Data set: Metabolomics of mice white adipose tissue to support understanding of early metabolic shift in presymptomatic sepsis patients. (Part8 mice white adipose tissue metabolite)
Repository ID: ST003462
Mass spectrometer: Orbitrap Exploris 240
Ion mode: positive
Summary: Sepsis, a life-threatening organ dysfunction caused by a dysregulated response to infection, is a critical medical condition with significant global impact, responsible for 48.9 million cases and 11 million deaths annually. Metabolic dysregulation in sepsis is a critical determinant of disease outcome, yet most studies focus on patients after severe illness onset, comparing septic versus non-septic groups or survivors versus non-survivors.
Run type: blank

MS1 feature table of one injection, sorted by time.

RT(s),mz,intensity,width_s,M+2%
61,446.853,3.4e4,4,-
61,247.916,3.2e4,4,-
61,347.817,2.5e4,3,-
61,138.967,2.5e4,2,-
61,88.953,2.5e4,4,-
62,231.218,5.3e4,4,-
62,394.831,3.5e4,5,-
62,448.750,2.2e4,4,-
63,318.792,6.1e4,21,-
65,189.073,6.8e4,4,-
65,314.850,6.1e4,4,-
65,115.037,5.1e4,4,-
65,236.072,3.0e4,5,-
65,460.780,2.2e4,3,-
66,96.044,2.3e5,27,-
67,213.207,1.5e5,9,-
67,271.871,4.4e4,5,-
67,144.013,3.0e4,13,-
67,98.594,2.5e4,6,-
68,482.835,7.3e4,17,-
68,253.860,3.0e4,7,-
68,144.997,5.4e4,10,-
68,431.818,4.9e4,7,-
68,389.808,2.4e4,15,-
68,156.077,2.3e4,4,-
69,463.827,4.6e4,16,-
69,245.234,2.8e4,5,-
69,85.101,2.8e4,78,-
70,398.805,3.0e4,15,-
70,479.853,2.5e4,15,-
70,478.840,2.5e4,15,-
71,460.830,6.9e4,16,-
71,481.818,4.6e4,16,-
71,133.974,2.8e4,71,-
71,90.948,8.9e4,74,-
71,136.953,7.5e4,21,-
71,130.050,2.7e4,80,-
72,180.967,3.2e4,15,-
72,138.055,2.5e4,74,-
72,158.977,2.4e4,10,-
73,73.969,2.8e5,74,-
73,87.968,5.0e4,55,-
73,157.170,4.1e4,3,-
73,175.119,3.6e4,3,-
74,135.081,2.9e5,3,-
74,107.086,1.1e5,3,-
74,253.017,1.0e5,3,-
74,152.086,8.9e4,3,-
74,88.069,6.5e4,3,-
74,89.076,4.1e4,3,-
74,113.107,2.6e4,6,-
74,134.075,2.6e4,3,-
74,323.962,2.5e4,3,-
74,117.946,2.2e4,19,-
75,314.314,4.3e4,66,-
75,294.884,3.9e4,17,-
75,280.905,3.5e4,19,-
76,164.948,6.1e4,51,-
76,252.144,4.9e4,19,-
76,505.831,4.2e4,15,-
76,306.895,2.1e4,13,-
76,104.107,3.4e5,4,-
76,465.806,2.6e4,15,-
76,235.894,2.3e4,32,-
76,152.972,2.1e4,15,-
77,121.105,3.8e4,3,-
77,150.112,2.9e4,7,-
77,271.897,2.6e4,15,-
77,142.165,2.0e4,61,-
78,176.972,2.2e5,247,-
78,181.951,4.0e4,15,-
79,258.251,2.7e4,69,-
80,418.811,6.8e4,15,-
80,107.974,4.9e4,39,-
80,119.086,2.5e4,80,-
80,164.128,2.3e4,4,-
80,135.945,2.0e4,15,-
81,97.966,5.6e4,13,-
81,261.893,3.2e4,74,-
82,96.982,9.6e4,14,-
82,134.961,1.9e5,27,-
82,282.883,1.4e5,173,-
82,281.899,1.4e5,8,-
82,158.962,1.1e5,8,-
82,72.937,9.2e4,69,-
82,322.879,9.0e4,49,-
82,75.969,7.3e4,9,-
83,66.116,2.5e5,4,-
83,68.129,2.0e5,3,-
83,257.247,1.7e5,291,-
83,400.800,1.7e5,51,-
83,193.151,1.7e5,4,-
84,85.028,2.8e5,3,-
84,68.130,2.7e5,4,-
84,66.115,1.8e5,5,-
84,336.802,1.1e5,6,-
84,118.943,2.7e5,30,-
84,313.310,2.6e5,295,-
84,159.946,1.1e5,7,-
84,72.961,1.0e5,10,-
84,74.953,7.0e4,5,-
86,418.811,1.0e5,6,-
86,88.076,2.4e5,3,-
86,131.118,1.1e5,156,-
86,389.808,3.4e4,5,-
88,114.066,6.2e4,6,-
89,116.071,1.9e5,10,-
89,252.144,1.2e5,4,-
89,70.065,4.7e4,35,-
89,217.884,2.5e4,18,-
89,279.159,2.2e4,18,-
90,420.810,2.2e4,41,-
91,166.050,5.4e4,134,-
91,115.087,2.8e4,9,-
91,398.805,2.6e4,28,-
91,136.953,6.7e4,23,-
91,132.077,6.2e4,2,-
93,177.956,1.9e5,38,-
93,96.982,8.1e4,153,-
93,280.905,3.8e4,9,-
93,271.897,2.5e4,10,-
94,252.144,2.9e5,4,-
94,163.940,2.4e5,4,-
94,484.828,1.9e5,49,-
94,480.836,1.7e5,4,69
94,463.808,1.5e5,4,-
94,470.812,1.4e5,4,-
94,460.830,1.4e5,3,-
94,114.066,9.6e4,23,-
94,467.801,9.2e4,91,-
94,127.050,8.1e4,154,-
94,181.951,8.0e4,7,-
94,485.811,7.8e4,153,-
94,461.830,7.6e4,4,-
94,481.818,7.5e4,4,-
94,363.790,7.0e4,153,-
94,505.831,6.9e4,5,-
94,488.822,6.8e4,4,-
94,445.798,6.0e4,6,-
94,180.967,5.7e4,7,-
94,471.795,5.1e4,3,-
94,279.884,5.0e4,4,-
94,309.870,4.9e4,4,-
94,281.876,4.3e4,11,-
94,160.961,4.1e4,4,-
94,217.082,4.0e4,2,-
94,144.102,3.8e4,109,-
94,465.807,3.7e4,4,-
94,489.806,3.5e4,4,-
94,479.853,3.4e4,5,-
94,425.814,3.3e4,5,-
94,158.977,3.3e4,4,-
94,466.818,3.3e4,8,-
94,478.840,3.2e4,7,-
94,276.873,3.1e4,13,-
94,487.838,3.0e4,5,-
94,461.812,3.0e4,12,-
94,408.787,3.0e4,12,-
94,135.945,2.9e4,9,-
94,483.818,2.9e4,5,-
94,280.890,2.6e4,153,-
94,439.785,2.5e4,15,-
94,152.972,2.4e4,8,-
94,272.881,2.3e4,10,-
94,401.802,2.3e4,55,-
94,76.039,2.2e4,139,-
94,167.082,2.1e4,51,-
94,426.798,2.1e4,24,-
94,134.003,2.1e4,12,-
94,274.858,2.1e4,10,-
94,172.992,1.7e5,69,-
94,90.971,1.3e5,152,-
94,154.982,4.3e4,28,-
94,144.997,4.1e4,25,-
96,145.134,6.4e4,244,-
96,169.097,4.1e4,23,-
96,210.076,2.2e4,40,-
98,103.050,5.0e4,34,-
99,110.060,2.2e4,81,-
103,203.223,1.7e5,155,-
103,145.954,2.9e4,225,-
107,88.076,2.3e5,23,-
110,192.972,2.6e4,40,-
110,152.071,4.8e4,156,-
111,88.076,2.3e5,4,-
111,137.046,6.5e4,85,-
111,254.139,4.7e4,9,-
111,118.959,4.3e4,198,-
111,488.158,2.5e4,31,-
111,190.988,2.4e4,49,-
112,74.096,3.3e5,44,-
112,295.892,4.8e4,63,-
112,102.972,2.9e4,15,-
112,300.290,2.8e4,243,-
112,265.112,2.7e4,6,-
112,124.059,2.6e4,101,-
112,161.096,2.4e4,153,-
112,178.123,2.2e4,9,-
112,277.881,2.1e4,23,-
112,104.951,2.1e4,134,-
113,191.972,2.3e5,105,-
113,431.818,1.1e5,23,22
113,272.217,6.9e4,3,-
113,149.961,5.1e4,33,-
113,163.977,3.8e4,26,-
113,429.824,3.1e4,29,-
113,211.108,2.5e4,85,-
113,131.961,2.2e4,30,-
113,430.823,2.1e4,27,-
113,148.977,1.7e5,66,-
113,104.963,7.4e4,53,-
113,173.961,5.0e4,45,-
113,149.081,3.6e4,17,-
113,103.979,2.6e4,31,-
113,294.920,2.4e4,120,-
113,485.830,2.3e4,37,-
113,399.804,2.3e4,68,-
114,167.091,3.4e5,21,-
114,119.070,3.5e4,16,-
115,189.073,1.4e5,15,-
115,159.013,1.1e5,40,-
115,225.126,3.8e4,8,-
115,88.968,3.6e4,23,-
115,184.118,2.3e4,16,-
116,322.916,3.7e4,47,-
116,93.055,2.5e4,21,-
116,99.055,2.1e4,67,-
116,88.076,2.3e5,118,-
117,258.901,2.9e4,38,-
118,146.118,1.4e5,19,-
118,75.044,4.3e4,17,-
119,132.958,2.9e5,45,-
119,114.066,7.4e4,93,-
121,150.969,1.8e5,51,-
125,260.878,2.3e4,40,-
129,155.107,2.1e4,166,-
132,204.089,2.6e4,242,-
134,141.959,1.7e5,7,-
134,159.969,7.8e4,7,-
134,113.964,5.0e4,7,-
134,120.982,2.4e4,5,-
135,131.975,2.1e4,156,-
135,185.185,9.4e4,6,-
136,88.968,2.3e4,13,-
146,152.107,3.8e4,40,-
151,192.159,3.2e4,4,-
152,98.980,3.4e4,153,-
152,133.974,3.0e4,137,-
153,115.963,1.1e5,215,-
153,262.877,4.8e4,153,-
158,130.050,6.7e4,6,-
161,97.966,4.4e4,121,-
161,90.964,2.2e4,181,-
162,467.746,2.3e4,154,-
169,81.954,6.3e4,153,-
170,521.721,2.1e4,150,-
170,74.096,2.3e5,33,-
171,139.965,3.8e4,152,-
172,583.745,2.1e4,150,-
176,192.159,5.4e4,5,-
181,93.980,2.5e4,118,-
188,118.962,2.2e4,193,-
190,481.725,3.9e4,154,-
191,265.875,2.3e4,154,-
196,349.811,2.2e4,153,-
199,283.900,2.6e4,156,-
200,139.050,3.8e4,5,-
201,107.974,5.0e4,120,-
202,318.792,8.0e4,154,-
202,306.895,2.5e4,140,-
207,281.876,2.9e4,111,-
207,235.894,2.6e4,116,-
208,280.905,3.3e4,123,-
209,261.894,3.8e4,155,-
210,265.889,5.7e4,155,-
210,217.884,2.4e4,131,-
211,135.969,4.3e5,156,-
211,176.000,2.3e4,144,-
212,87.968,5.1e4,141,-
212,152.057,3.1e4,9,-
220,114.066,6.3e4,37,-
221,136.953,7.8e4,112,-
221,180.967,3.0e4,117,-
222,294.884,3.7e4,120,-
222,366.798,2.3e4,106,-
224,264.873,3.6e5,234,-
224,263.889,2.9e5,156,-
224,175.988,5.9e4,137,-
229,582.658,2.1e4,146,-
235,267.884,2.1e4,151,-
235,420.788,2.3e4,97,-
237,88.076,2.0e5,9,-
239,97.162,1.7e5,2,-
239,119.959,1.4e5,46,-
241,359.041,8.7e4,7,-
241,360.025,7.8e4,7,-
241,487.945,5.3e4,7,-
241,159.946,4.2e4,107,-
241,308.249,4.0e4,5,-
241,477.391,2.7e5,4,-
241,383.247,1.6e5,4,-
241,337.241,1.5e5,4,16
241,532.318,1.3e5,3,-
241,813.624,8.9e4,3,-
241,134.961,8.7e4,115,-
241,483.172,5.8e4,5,-
241,240.094,5.7e4,5,-
241,578.323,4.3e4,4,-
241,718.472,4.2e4,4,-
241,447.266,4.0e4,5,-
241,264.071,3.3e4,5,-
241,361.041,3.2e4,6,-
241,71.973,3.0e4,6,-
241,515.845,2.7e4,3,-
241,373.218,2.6e4,3,-
241,499.373,2.6e4,3,-
241,583.096,2.4e4,5,-
241,528.169,2.4e4,4,-
241,244.127,2.2e4,5,-
241,241.092,2.2e4,5,-
241,484.741,2.2e4,3,-
242,478.398,1.7e5,3,-
242,382.239,1.3e5,4,-
242,164.147,1.2e5,5,-
242,618.548,1.1e5,3,-
242,476.384,1.0e5,4,-
242,287.087,8.7e4,6,-
242,531.815,8.7e4,4,-
242,504.855,8.1e4,3,-
242,143.162,6.9e4,6,-
242,617.542,6.4e4,3,-
242,531.315,5.7e4,3,-
242,812.618,5.3e4,3,-
242,259.092,4.8e4,6,-
242,221.113,4.1e4,8,-
242,574.929,3.8e4,3,-
242,504.352,3.8e4,3,-
242,273.108,3.6e4,6,-
242,226.117,2.9e4,5,-
242,246.085,2.6e4,5,-
242,503.852,2.3e4,3,-
242,482.165,2.3e4,4,-
242,672.470,2.3e4,3,-
243,96.163,5.6e4,5,-
243,283.093,5.1e4,6,-
243,336.235,4.3e4,4,-
243,260.100,3.5e4,5,-
243,458.942,3.1e4,6,-
243,342.015,2.8e4,6,-
243,405.022,2.7e4,6,-
243,717.467,2.7e4,3,-
243,404.221,2.1e4,4,-
243,241.083,1.2e5,6,-
243,475.378,3.1e4,3,-
243,184.073,2.9e4,67,-
243,381.233,2.7e4,5,-
244,140.152,3.1e5,6,-
244,94.147,1.9e5,5,-
245,139.146,5.1e4,5,-
245,252.144,1.0e5,22,-
245,93.140,2.7e4,5,-
248,318.792,6.2e4,86,-
248,336.803,4.6e4,65,-
249,162.956,2.3e5,122,-
249,181.951,3.8e4,13,-
249,258.251,3.1e4,204,-
249,97.966,2.9e4,15,-
250,280.889,2.3e4,47,-
250,583.745,2.3e4,37,-
251,163.940,1.1e5,116,-
251,79.956,9.7e4,79,-
251,94.065,5.0e4,6,-
251,314.314,4.7e4,221,-
251,482.834,4.2e4,18,-
251,266.873,3.2e4,56,-
251,484.828,1.4e5,39,10
251,462.825,1.3e5,19,21
251,467.801,7.9e4,84,-
251,470.812,7.4e4,38,-
251,463.808,3.7e4,13,-
251,309.870,2.6e4,16,-
251,461.830,2.1e4,17,-
252,96.982,5.6e4,42,-
252,480.836,4.6e4,16,-
252,81.954,4.4e4,58,-
252,422.804,3.8e4,84,-
252,460.830,3.8e4,11,-
252,488.822,3.8e4,26,-
252,418.811,2.7e4,27,-
252,466.818,2.7e4,72,-
252,471.795,2.5e4,12,-
252,98.980,2.5e4,13,-
252,483.816,2.2e4,12,-
252,465.806,2.2e4,18,-
253,118.966,1.7e5,52,-
253,132.102,9.2e4,342,-
253,408.787,2.3e4,82,-
253,505.830,2.2e4,19,-
253,361.794,2.2e4,12,-
253,363.790,7.3e4,85,-
